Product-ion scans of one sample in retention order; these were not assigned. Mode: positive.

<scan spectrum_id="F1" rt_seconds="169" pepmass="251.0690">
<x>206.0785 208.0419 209.0607 211.1121 212.0719 223.1169 224.0722 225.0972 226.0853 227.0719 232.0969 233.1075 234.1092 236.0710</x>
<I>489 772 315 454 322 502 351 469 537 329 447 632 1000 447</I>
</scan>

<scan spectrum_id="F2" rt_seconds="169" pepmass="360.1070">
<x>298.0672 300.0880 341.1092 341.1525 342.0960 342.1300 342.1490 342.1711 343.1349 344.1195 344.1522 345.1098 346.1220 360.1023</x>
<I>233 229 213 325 492 554 271 265 455 205 544 242 277 1000</I>
</scan>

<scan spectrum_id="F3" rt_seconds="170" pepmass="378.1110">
<x>307.0959 336.1581 352.1125 360.1028 360.1287 360.1514 361.1107 361.1331 362.1038 362.1351 362.1689 363.1039 363.1328 364.1154</x>
<I>262 266 250 346 773 248 404 325 711 744 285 473 1000 351</I>
</scan>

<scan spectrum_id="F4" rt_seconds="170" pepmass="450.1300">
<x>390.1458 391.1631 409.0321 431.1267 431.1716 432.1432 432.1904 433.1353 433.1953 434.1094 434.1359 434.1768 435.1513 436.1428</x>
<I>343 377 349 360 688 847 435 629 361 465 1000 525 813 338</I>
</scan>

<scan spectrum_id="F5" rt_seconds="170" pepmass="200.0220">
<x>155.0529 157.0741 158.0589 159.0618 160.0757 172.0726 172.1086 173.0604 174.0885 184.0788 185.0642</x>
<I>220 373 1000 271 607 705 225 271 529 297 226</I>
</scan>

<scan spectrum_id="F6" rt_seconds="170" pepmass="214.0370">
<x>172.0792 173.0633 173.0805 185.0617 186.0942 187.0742 187.0924 188.0698 188.1072 197.0656 198.0899 199.0611 201.0851 212.0703</x>
<I>676 627 582 891 983 781 619 610 731 1000 669 942 494 522</I>
</scan>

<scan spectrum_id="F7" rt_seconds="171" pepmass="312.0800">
<x>255.1132 267.1130 270.1127 284.0920 294.0731 294.1162 295.1089 296.0921 296.1124 296.1296 297.0780 297.1231 298.1096 312.0788</x>
<I>235 237 353 303 251 485 837 563 350 512 288 630 304 1000</I>
</scan>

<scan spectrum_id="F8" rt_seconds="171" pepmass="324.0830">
<x>249.1036 265.0935 267.1119 280.1279 281.1266 282.1122 285.1259 306.1127 308.0824 308.1266 309.0923 309.1214 310.1049 324.0820</x>
<I>371 563 542 280 327 380 297 394 485 1000 301 438 511 885</I>
</scan>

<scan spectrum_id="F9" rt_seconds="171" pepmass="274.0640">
<x>108.0439 150.0924 214.0840 228.0953 230.1160 256.0607 256.0968 256.1316 257.1054 258.0766 258.1114 258.1435 259.1179 274.0607</x>
<I>230 281 313 318 340 229 1000 242 356 529 752 280 340 809</I>
</scan>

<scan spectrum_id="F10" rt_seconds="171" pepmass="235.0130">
<x>160.0758 178.1237 189.1041 193.0482 195.0885 206.0866 208.0979 209.1067 216.0666 217.0506 218.0800 219.0647 220.0967 221.1065</x>
<I>336 625 327 907 1000 471 309 992 360 320 476 627 514 916</I>
</scan>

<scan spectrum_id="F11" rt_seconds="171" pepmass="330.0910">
<x>270.1132 286.1074 300.1199 311.1167 311.1408 312.1219 313.1166 314.1005 314.1241 314.1407 315.1031 315.1353 316.1173 330.0927</x>
<I>293 324 218 280 244 672 418 433 281 686 414 343 328 1000</I>
</scan>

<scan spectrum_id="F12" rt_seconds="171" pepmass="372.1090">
<x>311.1012 312.1315 314.1357 326.1410 340.1118 353.1461 354.1214 354.1373 354.1581 355.1288 356.1018 356.1216 356.1460 357.1450</x>
<I>399 364 549 356 366 430 850 1000 374 971 423 458 746 438</I>
</scan>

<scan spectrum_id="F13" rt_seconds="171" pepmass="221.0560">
<x>175.0424 176.0727 177.0780 178.0684 181.0771 192.0980 193.0496 202.0828 204.0701 205.0766 206.0833 208.0376 219.0269 219.0917</x>
<I>203 289 328 257 341 228 344 410 387 263 1000 402 389 508</I>
</scan>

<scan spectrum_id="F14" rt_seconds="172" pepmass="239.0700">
<x>182.0843 196.0740 206.0847 207.0899 208.1006 209.1067 210.1092 213.0567 214.0872 219.0923 220.0934 221.1065 222.1102</x>
<I>155 142 300 126 269 1000 140 154 123 114 128 957 145</I>
</scan>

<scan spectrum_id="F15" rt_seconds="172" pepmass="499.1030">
<x>117.0343 135.0442 145.0289 163.0395 164.0430 319.0817 320.0850</x>
<I>83 137 230 1000 100 399 75</I>
</scan>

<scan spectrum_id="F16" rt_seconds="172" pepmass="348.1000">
<x>194.0572 288.0869 303.1303 307.0988 321.1443 330.0901 330.1276 331.1262 331.1898 332.1193 332.1534 333.1183 333.1490 334.1041</x>
<I>423 306 288 304 409 363 1000 457 308 570 367 522 370 475</I>
</scan>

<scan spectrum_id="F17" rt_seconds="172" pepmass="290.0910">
<x>230.0786 230.1045 243.1085 244.0959 245.1311 246.1100 247.1492 271.1060 272.0900 272.1289 273.0881 273.1214 274.1114 275.0934</x>
<I>443 628 543 882 502 455 510 597 998 1000 621 474 631 465</I>
</scan>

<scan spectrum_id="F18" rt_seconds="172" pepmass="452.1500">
<x>406.1545 409.1513 410.1416 433.1432 434.1191 434.1876 435.1602 436.1041 436.1379 436.1658 436.1845 437.1353 437.1707 437.2018</x>
<I>346 286 346 248 514 575 1000 323 736 505 426 486 401 262</I>
</scan>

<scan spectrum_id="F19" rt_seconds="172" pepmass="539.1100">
<x>163.0383 359.0751 365.0627 365.1096 377.0846 378.0920 386.2266 520.1516 521.2003 522.1765 522.2296 523.1303 524.1526 524.2673</x>
<I>299 161 227 188 1000 224 214 323 226 362 212 238 281 175</I>
</scan>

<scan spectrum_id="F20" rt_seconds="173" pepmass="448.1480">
<x>338.1443 404.1325 406.1333 429.1461 430.1435 430.1647 430.1879 431.1265 431.1851 432.1290 432.1556 432.1904 433.1336 433.1685</x>
<I>379 368 355 526 660 467 716 694 544 682 770 544 1000 584</I>
</scan>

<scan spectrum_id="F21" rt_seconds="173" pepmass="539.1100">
<x>163.0424 359.0817 377.0746 377.0896 378.0860 492.1880 496.1629 520.1691 520.1938 521.1800 522.1772 523.1400 524.1657 539.1110</x>
<I>140 157 466 367 214 162 139 185 142 240 204 306 226 1000</I>
</scan>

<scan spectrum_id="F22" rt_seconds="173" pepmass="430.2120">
<x>84.0810 99.0436 102.0916 115.0382 123.1167 159.0652 176.0906 216.1231 217.1262 242.1378 298.2000</x>
<I>37 30 49 52 96 210 39 1000 133 45 33</I>
</scan>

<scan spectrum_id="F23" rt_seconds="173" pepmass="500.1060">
<x>89.0400 117.0333 135.0445 145.0288 146.0322 163.0396 164.0427 319.0816 320.0840 321.0891</x>
<I>20 82 135 231 39 1000 129 369 76 20</I>
</scan>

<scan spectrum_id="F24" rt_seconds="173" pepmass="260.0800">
<x>202.0782 214.0837 217.0910 228.1057 232.0928 241.0997 242.0804 242.1216 243.0618 243.1122 244.0592 244.0965 244.1296 245.0948</x>
<I>335 265 399 332 310 249 1000 694 315 293 407 788 436 674</I>
</scan>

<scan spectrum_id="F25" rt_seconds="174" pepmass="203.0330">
<x>159.0632 160.0732 161.0651 162.0524 164.0635 174.0901 175.0805 175.0929 176.0715 176.1072 177.0560 178.0881 186.0526 203.0318</x>
<I>235 636 349 307 749 666 309 234 278 438 1000 407 358 694</I>
</scan>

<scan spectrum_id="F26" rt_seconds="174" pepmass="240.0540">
<x>196.0762 198.0878 211.0907 212.0707 212.1102 213.1024 214.0865 214.1236 215.0766 215.1141 224.0744 225.0749 225.1010 226.0811</x>
<I>423 1000 448 565 488 557 609 523 486 467 575 577 459 571</I>
</scan>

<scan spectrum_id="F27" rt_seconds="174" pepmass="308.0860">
<x>247.1124 265.1042 266.1200 267.1145 268.0970 279.0681 280.1033 281.0886 283.0974 290.1184 291.1143 292.0928 293.0946 294.1090</x>
<I>441 397 480 463 609 509 398 388 537 562 671 1000 587 430</I>
</scan>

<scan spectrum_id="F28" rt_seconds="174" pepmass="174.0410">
<x>130.0644 132.0429 136.0745 146.0575 146.0813 147.0472 147.0706 148.0737 149.0565 159.0442 159.0686 160.0756 161.0872 172.0780</x>
<I>425 614 479 966 488 1000 805 697 606 425 579 842 484 638</I>
</scan>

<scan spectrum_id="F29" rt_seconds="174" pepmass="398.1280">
<x>356.1375 379.1194 379.1653 380.1072 380.1219 380.1507 381.1451 382.1169 382.1340 382.1668 383.1186 383.1411 384.1436 398.1255</x>
<I>99 146 137 180 125 337 236 193 257 244 195 168 118 1000</I>
</scan>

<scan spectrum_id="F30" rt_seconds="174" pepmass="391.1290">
<x>330.1345 343.1015 349.1517 361.1169 372.1068 372.1451 373.1206 373.1502 374.1564 374.2356 375.1271 375.1509 376.1134 376.1505</x>
<I>335 386 304 322 315 653 458 386 1000 703 573 424 619 677</I>
</scan>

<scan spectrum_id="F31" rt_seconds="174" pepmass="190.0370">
<x>146.0596 147.0662 148.0754 151.0579 160.0711 161.0617 162.0547 162.0892 163.0850 164.0677 165.0700 172.0757 174.0892 176.0686</x>
<I>380 321 413 937 382 338 351 718 389 840 337 1000 321 356</I>
</scan>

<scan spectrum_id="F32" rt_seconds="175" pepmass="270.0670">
<x>225.1005 226.1106 227.0897 228.0998 230.0838 240.1001 242.0811 242.1143 244.0992 252.0658 252.1004 253.0878 254.0835 254.1170</x>
<I>520 458 470 1000 794 525 734 581 679 761 686 720 900 509</I>
</scan>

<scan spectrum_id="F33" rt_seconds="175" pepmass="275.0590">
<x>185.0704 197.0725 201.0465 203.1187 215.0817 216.0800 217.0951 218.1049 231.1127 256.0992 257.1262 258.0754 258.1138 259.1081</x>
<I>231 260 329 179 1000 135 203 212 330 145 136 98 213 186</I>
</scan>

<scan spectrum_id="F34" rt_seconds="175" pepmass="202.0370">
<x>148.0767 157.0634 159.0646 160.0749 162.0543 164.0614 174.0640 174.0909 175.0771 175.0991 176.0695 176.1048 177.0599 184.0750</x>
<I>352 310 808 917 391 648 265 612 272 357 491 341 302 1000</I>
</scan>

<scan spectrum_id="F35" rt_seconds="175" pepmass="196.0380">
<x>110.0723 138.0667 139.0683 196.0418</x>
<I>87 1000 79 36</I>
</scan>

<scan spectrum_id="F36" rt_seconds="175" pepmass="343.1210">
<x>150.0922 270.1143 282.1105 286.1046 300.1235 324.1118 325.1089 325.1601 326.1007 326.1397 327.1324 328.0847 328.1197 328.1627</x>
<I>336 284 295 290 329 465 412 272 618 1000 472 463 747 267</I>
</scan>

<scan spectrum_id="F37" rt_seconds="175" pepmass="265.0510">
<x>206.0824 207.0909 223.0862 235.0870 237.1081 239.1195 240.0657 240.1045 246.1058 247.0860 249.0961 249.1095 250.0964 265.0490</x>
<I>1000 532 747 397 186 166 172 264 181 486 213 191 252 262</I>
</scan>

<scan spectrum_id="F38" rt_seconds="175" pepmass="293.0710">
<x>215.0578 215.0797 233.0938 248.1229 250.0939 254.0807 266.0792 268.0921 274.1079 275.0990 276.1179 277.1219 278.1193 279.0649</x>
<I>1000 307 264 167 246 283 172 165 276 489 182 175 182 193</I>
</scan>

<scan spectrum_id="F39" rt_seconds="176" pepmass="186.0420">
<x>146.0594 160.0756 170.0644</x>
<I>480 1000 548</I>
</scan>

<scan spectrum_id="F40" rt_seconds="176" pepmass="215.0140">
<x>158.0572 159.0675 172.0771 176.0692 186.0539 186.0910 187.0779 187.0975 188.1023 189.1056 190.0904 199.0869 200.0691 201.0485</x>
<I>292 1000 596 298 386 441 491 498 318 318 274 387 781 453</I>
</scan>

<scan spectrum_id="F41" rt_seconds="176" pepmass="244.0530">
<x>163.9787 188.0697 202.0866 216.1018 218.0811 226.0487 226.0854 227.1188 228.0680 228.1086 229.0749 229.0975 230.0816 244.0531</x>
<I>235 202 395 372 176 421 453 168 223 249 281 222 318 1000</I>
</scan>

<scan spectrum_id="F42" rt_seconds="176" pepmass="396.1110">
<x>353.1407 354.1325 377.1502 378.1357 378.1759 379.0830 379.1208 379.1440 379.1661 380.1172 380.1530 381.1446 382.1294 396.1087</x>
<I>387 307 476 843 284 240 327 393 305 653 484 438 248 1000</I>
</scan>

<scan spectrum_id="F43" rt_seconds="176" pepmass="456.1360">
<x>297.0749 396.1516 412.1725 437.1488 437.1787 438.1613 439.1192 439.1604 439.1878 440.1320 440.1542 440.1783 441.1451 441.1659</x>
<I>194 179 220 370 239 1000 206 357 256 220 411 319 190 255</I>
</scan>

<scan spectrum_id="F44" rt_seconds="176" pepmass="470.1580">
<x>297.0760 410.1631 411.1456 426.1579 451.1444 451.1844 452.1313 452.1692 453.1290 453.1808 454.1499 454.1856 455.1471 455.1859</x>
<I>1000 307 267 312 488 383 464 496 240 439 586 536 306 334</I>
</scan>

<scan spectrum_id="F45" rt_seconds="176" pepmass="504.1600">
<x>163.0401 177.0586 461.1739 485.1574 486.1355 486.1582 486.1844 487.1725 488.1485 488.1733 488.2006 489.1446 489.1884 504.1656</x>
<I>109 92 109 213 121 239 131 115 138 129 237 174 234 1000</I>
</scan>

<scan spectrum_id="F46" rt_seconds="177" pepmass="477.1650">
<x>204.1068 270.0754 285.1255 432.1646 458.1676 459.1566 459.1867 460.1413 460.1744 460.2062 461.2046 462.1416 462.1755 477.1646</x>
<I>91 102 118 111 130 98 203 144 147 123 168 146 147 1000</I>
</scan>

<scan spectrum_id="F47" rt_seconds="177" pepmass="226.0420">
<x>183.0670 183.0891 184.0765 185.0722 186.0591 193.0785 197.0664 199.0776 199.0951 200.0724 209.0662 210.0549 211.0853 226.0422</x>
<I>339 437 455 335 374 1000 376 343 445 316 419 329 475 522</I>
</scan>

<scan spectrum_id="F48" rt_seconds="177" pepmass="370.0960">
<x>312.1179 324.1292 326.1363 342.1447 351.1714 352.1185 352.1534 353.1101 353.1492 354.0944 354.1339 354.1748 355.1306 356.1150</x>
<I>369 394 342 263 267 1000 637 400 468 305 739 214 524 320</I>
</scan>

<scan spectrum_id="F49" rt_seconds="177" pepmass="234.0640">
<x>163.0392 189.1011 193.0709 194.0790 195.0874 206.0840 215.0607 215.0813 216.0663 216.0981 218.0835 219.0618 219.0755 234.0679</x>
<I>313 93 110 94 286 96 89 220 101 163 103 98 99 1000</I>
</scan>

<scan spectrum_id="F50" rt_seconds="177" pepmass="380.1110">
<x>320.1403 323.1356 334.1227 337.1459 361.1140 361.1470 362.1099 362.1372 363.1328 364.1201 364.1487 365.1480 366.1317 380.1117</x>
<I>119 144 133 173 126 178 197 128 226 527 180 304 150 1000</I>
</scan>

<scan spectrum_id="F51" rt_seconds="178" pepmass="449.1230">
<x>145.0309 177.0547 430.1259 430.1557 430.1850 431.1248 431.1639 432.1441 432.1829 433.1324 434.1197 434.1636 434.1898 449.1276</x>
<I>440 449 493 482 446 782 565 950 934 504 719 767 555 1000</I>
</scan>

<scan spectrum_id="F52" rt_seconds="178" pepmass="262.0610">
<x>204.1019 205.1039 216.1054 218.0850 221.0994 222.0930 235.0849 244.0907 244.1054 244.1364 245.0950 246.1070 247.0783 247.1126</x>
<I>952 588 479 470 584 532 476 781 873 520 863 1000 656 635</I>
</scan>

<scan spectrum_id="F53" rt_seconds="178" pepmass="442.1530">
<x>271.1132 401.1628 423.1483 423.1710 424.1429 424.1797 425.1251 425.1541 426.1429 426.1656 427.1411 427.1781 428.1509 442.1497</x>
<I>97 83 133 95 87 195 83 190 210 91 124 90 89 1000</I>
</scan>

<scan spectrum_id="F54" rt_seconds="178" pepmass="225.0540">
<x>152.0974 181.1334 182.0835 182.1368 183.0662 183.0907 185.0698 193.0766 194.0794 198.0906 207.0924 208.0784 209.0730 210.0750</x>
<I>168 760 167 249 170 307 500 1000 229 305 235 192 558 168</I>
</scan>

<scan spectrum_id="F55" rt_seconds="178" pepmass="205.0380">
<x>145.0644 146.0656 163.0755 164.0655 164.0808 176.0773 176.1058 177.0939 178.0880 179.0848 187.0753 188.0715 189.0659 190.0597</x>
<I>423 202 1000 206 195 103 159 107 319 117 182 124 223 133</I>
</scan>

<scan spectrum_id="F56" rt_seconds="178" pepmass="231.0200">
<x>186.0913 188.0731 190.0851 202.0845 203.0639 203.1094 204.1029 212.0707 213.0605 214.0572 214.0865 215.0849 216.0656 216.1013</x>
<I>435 481 504 407 586 401 478 483 421 504 544 1000 423 764</I>
</scan>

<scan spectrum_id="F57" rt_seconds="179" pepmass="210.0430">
<x>167.0659 168.0706 181.0891 182.0533 182.0975 183.0759 183.0913 184.0761 186.0892 192.0656 194.0723 195.0807 197.0874 198.0794</x>
<I>826 602 860 539 678 743 952 942 600 827 502 707 568 1000</I>
</scan>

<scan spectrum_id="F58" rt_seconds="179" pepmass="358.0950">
<x>298.1129 314.1409 315.1378 316.1191 328.1175 339.1441 340.1249 340.1567 341.1070 341.1354 342.0961 342.1291 342.1695 343.1326</x>
<I>413 502 367 558 461 418 1000 836 356 463 688 902 366 482</I>
</scan>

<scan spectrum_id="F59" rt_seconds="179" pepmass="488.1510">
<x>163.0381 309.1234 326.1466 443.1695 445.1554 470.1580 470.1868 471.1339 471.1587 471.2141 472.1186 472.1495 472.1890 473.1657</x>
<I>371 848 645 419 414 536 703 477 433 365 407 633 1000 497</I>
</scan>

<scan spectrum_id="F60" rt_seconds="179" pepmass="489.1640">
<x>326.1479 356.1755 470.1601 470.1892 471.1234 471.1641 472.1479 472.1818 472.2129 473.1537 473.1791 474.1474 474.1852 489.1573</x>
<I>172 193 253 235 172 389 313 229 257 276 174 210 395 1000</I>
</scan>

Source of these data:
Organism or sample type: Lecanicillium psalliotae
Mass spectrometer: Xevo TQ MS
Study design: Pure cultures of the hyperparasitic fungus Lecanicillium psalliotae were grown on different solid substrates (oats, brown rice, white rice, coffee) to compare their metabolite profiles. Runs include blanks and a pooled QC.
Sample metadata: medium: coffee; strain: H35
Title: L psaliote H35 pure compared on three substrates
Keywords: Hyperparasite fungi
